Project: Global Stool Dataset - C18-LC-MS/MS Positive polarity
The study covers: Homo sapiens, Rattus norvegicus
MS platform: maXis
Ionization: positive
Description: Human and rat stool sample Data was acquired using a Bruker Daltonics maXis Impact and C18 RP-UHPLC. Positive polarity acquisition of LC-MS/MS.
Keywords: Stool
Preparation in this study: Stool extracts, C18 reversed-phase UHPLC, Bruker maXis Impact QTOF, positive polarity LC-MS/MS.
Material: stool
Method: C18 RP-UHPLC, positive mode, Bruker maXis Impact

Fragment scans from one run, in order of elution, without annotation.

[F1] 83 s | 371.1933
above 30% of base peak: 371.193
10-30%: 208.098, 199.180, 190.089, 129.101, 120.082
below 10%: 369.205, 271.145, 212.100, 210.078, 195.008, 185.163, 147.075, 108.045

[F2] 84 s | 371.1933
above 30% of base peak: 371.192
10-30%: 353.183, 129.102
below 10%: 311.171, 285.154, 268.126, 240.133, 229.159, 199.180, 193.095, 187.107, 152.071, 137.064, 102.058

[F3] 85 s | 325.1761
above 30% of base peak: 325.174, 323.163, 225.123, 210.111, 207.112, 125.073
10-30%: 226.127, 209.092, 168.098, 164.107, 136.075, 133.065, 120.082, 101.059

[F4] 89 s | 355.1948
above 30% of base peak: 355.194
10-30%: 353.175, 353.141, 255.132, 254.078, 240.124, 228.132, 210.125, 198.123, 187.113, 181.100, 162.056, 121.085, 120.078

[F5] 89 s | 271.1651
above 30% of base peak: 271.166
10-30%: 267.033, 234.119, 228.101, 209.094, 178.090, 165.050, 154.084, 152.074, 138.058, 136.077, 129.103, 110.072, 106.069

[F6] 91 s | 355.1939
above 30% of base peak: 355.195
10-30%: 353.172, 338.173, 318.125, 313.172, 240.128, 237.122, 236.128, 209.090, 198.123, 178.093, 141.065, 136.079, 134.060

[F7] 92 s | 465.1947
above 30% of base peak: 465.193, 173.132
10-30%: 463.194, 339.191, 293.113, 290.135, 290.110, 211.080, 197.101, 180.063, 129.101, 124.080, 120.081, 107.077

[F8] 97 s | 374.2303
above 30% of base peak: 372.196, 271.138, 261.139, 249.061, 199.179, 195.010, 149.002, 130.050, 129.101
10-30%: 371.197, 268.089, 185.124, 171.014, 143.119

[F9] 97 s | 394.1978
above 30% of base peak: 285.028, 219.150, 136.074, 120.081
10-30%: 394.194, 392.186, 392.135, 329.172, 311.011, 273.147, 234.108, 229.106, 209.094, 195.093

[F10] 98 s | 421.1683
above 30% of base peak: 421.168, 136.075, 120.082
10-30%: 347.127, 317.204, 277.125, 273.092, 260.136, 217.095, 211.087, 175.089, 159.075, 144.103, 130.065

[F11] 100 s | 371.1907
above 30% of base peak: 371.192
10-30%: 369.186, 355.154, 342.161, 270.094, 229.152, 223.114, 222.040, 150.061, 149.009, 144.082, 137.059, 136.076, 129.102

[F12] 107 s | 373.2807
above 30% of base peak: 371.191, 256.095, 199.178, 156.076, 129.103
10-30%: 229.157, 224.180, 208.093, 156.099, 147.077, 145.068, 130.105, 130.084, 120.083

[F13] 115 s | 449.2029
above 30% of base peak: 449.202
10-30%: 433.160, 322.119, 316.148, 229.115, 213.083, 203.104, 201.122, 187.142, 183.114, 178.083, 173.125, 130.048, 120.076

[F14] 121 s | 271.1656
above 30% of base peak: 271.166
10-30%: 245.094, 201.085, 201.057, 199.073, 185.033, 156.102, 154.087, 153.069, 139.085, 136.074, 129.100, 108.080, 91.053

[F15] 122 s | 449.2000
above 30% of base peak: 449.198
10-30%: 447.202, 319.082, 305.113, 289.117, 273.178, 235.059, 229.119, 213.074, 187.108, 162.045, 136.075, 129.105, 110.070

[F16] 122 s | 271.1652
above 30% of base peak: 271.166, 136.077
10-30%: 197.096, 187.054, 169.073, 168.100, 154.084, 150.052, 138.086, 130.083, 115.957, 108.083, 101.065, 98.097

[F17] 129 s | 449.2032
above 30% of base peak: 449.202
10-30%: 447.147, 400.195, 364.228, 242.079, 240.126, 238.120, 213.078, 212.095, 166.084, 143.117, 136.077, 120.082, 102.055

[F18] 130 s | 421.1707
above 30% of base peak: 421.169
10-30%: 419.149, 403.160, 325.122, 316.068, 129.105
below 10%: 361.154, 236.000, 235.101, 201.123, 190.087, 163.037, 136.074, 102.054

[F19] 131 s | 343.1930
above 30% of base peak: 343.191, 341.187, 201.118, 186.123, 183.063, 169.094, 152.070, 141.105, 129.103, 103.061
10-30%: 159.076, 155.017, 123.048, 101.061

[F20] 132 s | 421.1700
above 30% of base peak: 421.169
10-30%: 403.158, 347.136, 120.082
below 10%: 361.145, 260.103, 248.072, 242.101, 231.102, 201.125, 181.049, 173.126, 136.079, 124.074

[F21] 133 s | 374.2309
above 30% of base peak: 261.146, 215.137, 199.178, 164.103, 148.060, 130.052, 129.103, 127.045, 120.083
10-30%: 253.073, 190.998, 183.025, 144.103, 136.073

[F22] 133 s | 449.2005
above 30% of base peak: 449.206, 120.080
10-30%: 365.172, 241.108, 231.115, 213.073, 183.110, 180.061, 170.061, 162.055, 155.083, 144.062, 143.119, 130.087

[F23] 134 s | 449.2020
above 30% of base peak: 449.200
10-30%: 272.144, 266.147, 231.109, 231.080, 229.117, 213.072, 201.122, 193.097, 169.134, 165.053, 162.053, 141.103, 136.076

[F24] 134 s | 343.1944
above 30% of base peak: 343.194, 341.181, 215.137, 186.122, 156.102, 141.102
10-30%: 323.153, 233.147, 224.088, 200.137, 180.100, 166.057, 129.102, 116.084

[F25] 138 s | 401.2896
above 30% of base peak: 401.286, 399.215, 225.170, 164.071, 136.075
10-30%: 384.260, 347.175, 288.202, 259.138, 241.073, 210.116, 187.104, 144.080, 140.082

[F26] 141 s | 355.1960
above 30% of base peak: 355.198
10-30%: 353.179, 337.176, 237.130, 224.137, 220.117, 194.122, 192.104, 180.105, 159.111, 158.087, 140.071, 136.079, 110.068

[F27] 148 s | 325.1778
above 30% of base peak: 325.178, 207.114
10-30%: 189.103
below 10%: 277.158, 225.124, 210.112, 208.117, 182.119, 161.109, 146.096, 145.076, 108.045, 107.062, 101.060

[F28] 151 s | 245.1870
above 30% of base peak: 197.071, 170.060
10-30%: 216.086, 215.082, 198.075, 142.064
below 10%: 227.121, 186.092, 180.059, 179.062, 171.068, 169.076, 140.054, 115.057

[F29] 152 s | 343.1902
above 30% of base peak: 343.187
10-30%: 341.172, 283.061, 255.070, 237.058, 224.095, 200.138, 190.088, 166.088, 163.038, 136.075, 129.104, 120.080, 101.063

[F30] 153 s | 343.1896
above 30% of base peak: 343.189, 283.064, 187.108, 180.102
10-30%: 341.164, 297.190, 223.107, 200.140, 198.110, 184.098, 155.114, 141.104, 129.102, 110.072

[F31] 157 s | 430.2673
above 30% of base peak: 228.134, 171.114, 143.119
10-30%: 428.244, 234.075, 229.125, 215.140, 213.160, 203.143, 189.104, 153.105, 152.068, 129.102, 127.086

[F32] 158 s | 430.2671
above 30% of base peak: 228.136, 213.159, 171.112, 143.118
10-30%: 302.151, 295.089, 270.181, 219.135, 201.125, 185.166, 169.099, 158.099, 129.102, 120.084

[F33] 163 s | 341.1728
above 30% of base peak: 341.173, 323.163, 241.121, 239.136, 205.099, 137.028, 136.077
10-30%: 283.063, 259.150, 223.107, 187.089, 180.102, 163.039, 157.135

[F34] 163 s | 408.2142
above 30% of base peak: 233.168, 120.081
10-30%: 406.197, 261.158, 231.123, 229.126, 206.081, 188.066, 149.060, 147.077, 141.106, 136.076, 129.101, 121.082

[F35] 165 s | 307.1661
above 30% of base peak: 305.151, 209.129, 207.109, 206.081, 203.074, 173.071, 165.035, 163.124, 159.092, 156.078, 144.080, 120.082, 116.070, 114.056

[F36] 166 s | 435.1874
above 30% of base peak: 435.189, 361.152
10-30%: 287.119, 258.110, 231.109, 195.076, 185.095, 165.068, 155.082, 136.076, 132.079, 129.102, 121.066, 120.082

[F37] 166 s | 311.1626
above 30% of base peak: 311.162, 309.180, 211.108, 211.055, 209.131, 193.099
10-30%: 293.149, 264.136, 211.144, 178.094, 165.051, 120.082, 112.041, 111.052

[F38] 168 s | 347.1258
above 30% of base peak: 345.185, 329.117, 311.105, 293.092, 283.106, 231.113, 211.088, 201.128, 193.073, 187.108, 158.099, 136.076, 120.079, 110.071

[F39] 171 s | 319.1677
above 30% of base peak: 319.166, 219.114
10-30%: 300.126, 220.116, 203.092, 195.090, 175.083, 173.130, 159.111, 129.104, 120.082, 119.061, 113.072, 101.058

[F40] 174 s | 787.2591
above 30% of base peak: 787.261, 658.239, 657.234
10-30%: 639.220, 577.269
below 10%: 659.238, 640.224, 597.241, 578.264, 525.309, 167.079, 136.073, 132.107, 120.081

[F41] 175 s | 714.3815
above 30% of base peak: 714.384, 515.271, 514.265, 511.290, 457.243, 311.174, 283.178, 212.105, 155.081
10-30%: 568.309, 483.294, 394.210, 368.196, 254.152

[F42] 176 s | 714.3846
above 30% of base peak: 714.386, 514.264, 511.290, 457.244, 311.173, 283.177, 155.082
10-30%: 696.375, 515.269, 512.296, 458.242, 254.148, 212.104, 173.126

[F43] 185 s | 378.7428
above 30% of base peak: 279.135, 274.191, 233.166, 223.110, 200.139, 197.130, 196.145, 183.115, 175.120, 169.133, 158.094, 136.078, 120.082, 116.071

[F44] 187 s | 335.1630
above 30% of base peak: 335.163, 235.109
10-30%: 135.055
below 10%: 317.154, 237.125, 236.113, 217.098, 199.094, 189.103, 183.154, 180.105, 160.075, 136.074, 120.082

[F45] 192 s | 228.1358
above 30% of base peak: 199.088, 181.078, 154.066
10-30%: 200.091, 182.080
below 10%: 209.070, 180.067, 179.061, 155.068, 153.058, 134.061, 127.055

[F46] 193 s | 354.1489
above 30% of base peak: 281.130, 249.104, 225.089, 163.088, 152.072, 150.056, 134.061, 130.066
10-30%: 293.131, 279.116, 275.120, 267.114, 263.120, 207.078

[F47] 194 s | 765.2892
above 30% of base peak: 765.291, 763.334, 425.172, 379.169, 359.163, 354.152, 296.129, 230.118, 213.092
10-30%: 297.134, 281.125, 258.109, 238.119, 129.102

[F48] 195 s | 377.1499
above 30% of base peak: 377.149, 243.090
10-30%: 244.093, 216.079, 200.083, 172.087
below 10%: 359.139, 279.136, 261.124, 198.068, 175.089, 173.088, 136.075, 120.082

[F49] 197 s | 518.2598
above 30% of base peak: 270.147, 240.100, 229.155, 218.126, 215.103, 213.121, 213.086, 201.124, 187.109, 173.129, 159.092, 143.118, 136.078, 120.081

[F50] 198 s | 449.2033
above 30% of base peak: 449.200, 235.108, 120.082
10-30%: 447.220, 447.188, 271.115, 265.157, 263.160, 187.110, 168.079, 159.091, 159.073, 156.102, 136.079

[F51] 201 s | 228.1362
above 30% of base peak: 199.088, 181.077, 154.066
10-30%: 182.080
below 10%: 200.092, 180.068, 179.064, 155.068, 153.058, 127.054, 126.058, 117.061

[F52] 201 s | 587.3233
above 30% of base peak: 213.124
10-30%: 323.177, 219.151, 214.129, 209.091, 181.097, 120.083, 116.073
below 10%: 375.203, 247.144, 228.136, 208.109, 155.074, 101.073

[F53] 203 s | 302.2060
above 30% of base peak: 143.119
10-30%: 112.077
below 10%: 266.176, 238.182, 230.082, 187.089, 184.135, 171.112, 149.098, 144.122, 140.073, 136.078, 120.082, 100.076

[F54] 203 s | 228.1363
above 30% of base peak: 199.088, 181.077, 154.066
10-30%: 182.079
below 10%: 209.071, 200.092, 180.066, 179.063, 156.065, 155.066, 153.058, 146.064, 127.054, 115.054

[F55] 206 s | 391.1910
above 30% of base peak: 391.191, 273.126
10-30%: 291.138, 274.128, 136.078
below 10%: 255.117, 245.130, 180.101, 173.072, 165.057, 163.039, 159.094, 129.105, 120.082

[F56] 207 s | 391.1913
above 30% of base peak: 391.191, 273.126
10-30%: 291.137, 245.130
below 10%: 293.152, 274.128, 227.120, 191.083, 188.073, 173.072, 159.096, 136.077, 129.104, 120.082

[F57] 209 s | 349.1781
above 30% of base peak: 349.179, 249.125
10-30%: 250.129, 149.072
below 10%: 330.149, 307.127, 248.140, 179.108, 178.100, 174.055, 166.099, 129.102, 120.082, 101.062

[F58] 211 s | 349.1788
above 30% of base peak: 349.179, 249.125
10-30%: 250.126, 149.073
below 10%: 347.193, 290.152, 270.199, 242.202, 238.095, 225.171, 197.102, 181.099, 157.089, 120.081

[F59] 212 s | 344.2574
above 30% of base peak: 297.112, 266.094, 265.089, 239.071, 233.063, 185.166, 146.061, 120.082
10-30%: 253.091, 238.095, 237.092, 187.146, 183.152, 96.046

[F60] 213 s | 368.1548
above 30% of base peak: 368.152
10-30%: 366.207, 266.143, 255.150, 210.082, 201.122, 188.070, 175.120, 156.105, 136.065, 129.105, 120.082, 110.071, 107.074

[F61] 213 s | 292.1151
above 30% of base peak: 174.104, 130.066, 119.017
10-30%: 292.114, 175.107, 157.079
below 10%: 229.083, 228.103, 222.086, 185.166, 176.081, 158.087, 131.070, 120.083

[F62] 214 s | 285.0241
above 30% of base peak: 156.013, 108.046
10-30%: 130.017, 109.049, 92.052
below 10%: 285.023, 239.175, 195.014, 160.080, 158.009, 157.016, 132.015, 115.054, 93.056

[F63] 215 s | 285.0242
above 30% of base peak: 156.013, 108.046
10-30%: 130.018, 92.051
below 10%: 239.176, 219.045, 184.073, 160.075, 158.011, 157.017, 133.100, 132.014, 109.048, 93.055

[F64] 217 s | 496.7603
above 30% of base peak: 495.183, 494.226, 263.108, 251.151, 226.157, 223.157, 215.142, 199.182, 187.107, 178.134, 136.076, 129.105, 120.083, 110.072

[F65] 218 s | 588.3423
above 30% of base peak: 242.153, 229.156, 155.071, 101.072
10-30%: 326.144, 216.099, 215.142, 198.091, 187.107, 186.128, 173.083, 156.074, 156.013, 136.077

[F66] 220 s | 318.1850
above 30% of base peak: 159.093, 144.082, 132.083
10-30%: 188.073, 170.061, 160.095, 142.067, 130.067
below 10%: 301.158, 158.082, 146.061, 145.085, 136.077, 133.086

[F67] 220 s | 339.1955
above 30% of base peak: 197.083, 196.099
10-30%: 181.099, 164.073, 163.089, 136.077, 126.092
below 10%: 198.087, 182.082, 178.088, 151.077, 137.083, 137.062, 120.083

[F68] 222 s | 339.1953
above 30% of base peak: 196.099, 181.098, 163.088
10-30%: 197.084, 182.104, 178.106, 164.073, 136.077, 126.089, 121.080, 120.082
below 10%: 337.173, 198.084, 166.088

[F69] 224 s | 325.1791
above 30% of base peak: 164.072, 136.077
10-30%: 182.082
below 10%: 325.175, 323.197, 223.149, 208.134, 165.075, 137.079, 126.094, 122.061, 120.083

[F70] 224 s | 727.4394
above 30% of base peak: 727.448, 416.262, 415.258, 313.189, 310.216, 271.141, 213.157, 211.146, 185.129, 183.151, 182.082, 164.070, 157.135, 136.078

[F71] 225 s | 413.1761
above 30% of base peak: 291.101, 245.094, 190.088
10-30%: 292.103, 235.110, 217.099, 172.078, 144.082, 133.067
below 10%: 191.090, 171.093, 164.072, 146.098, 115.056

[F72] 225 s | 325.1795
above 30% of base peak: 164.072, 136.077
10-30%: 208.134, 182.083, 165.074
below 10%: 307.134, 270.119, 223.145, 222.112, 183.086, 137.079, 124.076, 122.059, 120.082

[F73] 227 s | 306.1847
above 30% of base peak: 306.182, 289.158, 262.167, 261.161, 260.116, 246.139, 232.054, 181.102, 180.104, 173.106, 167.083, 160.078, 149.072, 138.092

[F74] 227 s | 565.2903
above 30% of base peak: 565.290
10-30%: 182.084
below 10%: 437.180, 327.128, 271.114, 217.131, 213.125, 200.108, 181.053, 180.103, 164.072, 136.078, 120.081, 116.074

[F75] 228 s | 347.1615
above 30% of base peak: 347.162, 345.150, 267.062, 247.145, 239.071, 230.084, 204.063, 180.103, 174.091, 157.136, 130.068, 129.102, 120.082, 110.072

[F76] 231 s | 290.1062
above 30% of base peak: 118.067
10-30%: 155.036, 130.066, 113.024
below 10%: 229.100, 198.058, 175.042, 156.039, 137.024, 127.041, 125.026, 119.070, 109.031, 99.009

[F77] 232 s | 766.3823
above 30% of base peak: 508.233, 507.235, 457.263, 363.169, 306.147, 292.135, 262.121, 260.162, 243.136, 230.118, 166.090, 155.072, 136.077, 120.083

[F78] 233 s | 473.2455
above 30% of base peak: 473.246, 368.189, 255.106, 215.142, 163.040
10-30%: 411.216, 410.216, 297.116, 229.160, 197.129, 159.091, 136.074, 127.088, 114.104

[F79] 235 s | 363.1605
above 30% of base peak: 343.133, 284.095, 263.143, 256.099, 194.083, 183.067, 152.074, 120.082
10-30%: 361.235, 257.101, 216.122, 207.114, 160.081, 129.103

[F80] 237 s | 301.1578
above 30% of base peak: 242.060
10-30%: 243.061, 180.105, 131.088, 120.082
below 10%: 255.070, 241.093, 226.090, 213.100, 158.118, 144.083, 142.091, 136.077, 114.054

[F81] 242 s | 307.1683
above 30% of base peak: 164.072, 138.094, 136.078
10-30%: 180.103, 152.071
below 10%: 182.084, 165.075, 139.095, 137.079, 126.095, 124.077, 123.069, 123.046, 120.083

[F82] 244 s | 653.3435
above 30% of base peak: 653.345
below 10%: 651.330, 651.282, 355.129, 315.132, 295.136, 283.148, 243.141, 235.109, 213.125, 180.101, 165.054, 141.104, 136.078

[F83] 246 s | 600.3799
above 30% of base peak: 242.153, 171.115, 143.120
10-30%: 511.332, 483.336, 412.261, 398.245, 341.222, 313.228, 299.174, 243.156, 228.137, 203.142, 197.130

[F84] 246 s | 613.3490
above 30% of base peak: 613.349
10-30%: 292.098
below 10%: 611.286, 383.165, 294.102, 293.103, 280.133, 243.129, 215.142, 201.126, 180.104, 155.075, 120.082, 110.072

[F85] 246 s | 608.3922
above 30% of base peak: 292.099, 261.129, 245.112, 229.151, 221.129, 216.104, 213.166, 201.119, 180.103, 177.109, 159.091, 136.076, 133.085, 120.082

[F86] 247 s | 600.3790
above 30% of base peak: 242.153, 171.114, 143.119
10-30%: 511.335, 341.221, 313.226, 299.171, 243.149, 229.155, 228.137, 203.142, 201.125, 197.130, 172.118

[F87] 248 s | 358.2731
above 30% of base peak: 245.190, 199.182
10-30%: 339.132, 286.116, 228.179, 227.176, 180.102, 168.099, 149.060, 144.082, 139.042, 132.104, 126.093, 123.044

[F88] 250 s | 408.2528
above 30% of base peak: 136.076, 120.082
10-30%: 408.252, 250.161, 249.158, 243.135, 233.165, 215.141, 197.129, 180.103, 165.055, 152.071, 150.057, 145.067

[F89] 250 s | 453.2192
above 30% of base peak: 281.131, 150.057
10-30%: 304.168, 287.142, 282.134, 263.119, 159.093, 152.072, 144.082, 130.067
below 10%: 318.129, 301.100, 249.104, 151.060

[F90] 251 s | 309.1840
above 30% of base peak: 261.103, 164.073, 138.093, 136.077
10-30%: 309.184, 307.110, 262.107, 166.086, 165.076, 152.072, 137.079, 126.093, 124.078, 96.046

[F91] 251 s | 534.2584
above 30% of base peak: 534.255
10-30%: 241.131, 215.140, 192.104, 188.070, 187.110, 185.130, 180.102, 173.130, 159.092, 136.079, 129.102, 120.082, 102.060
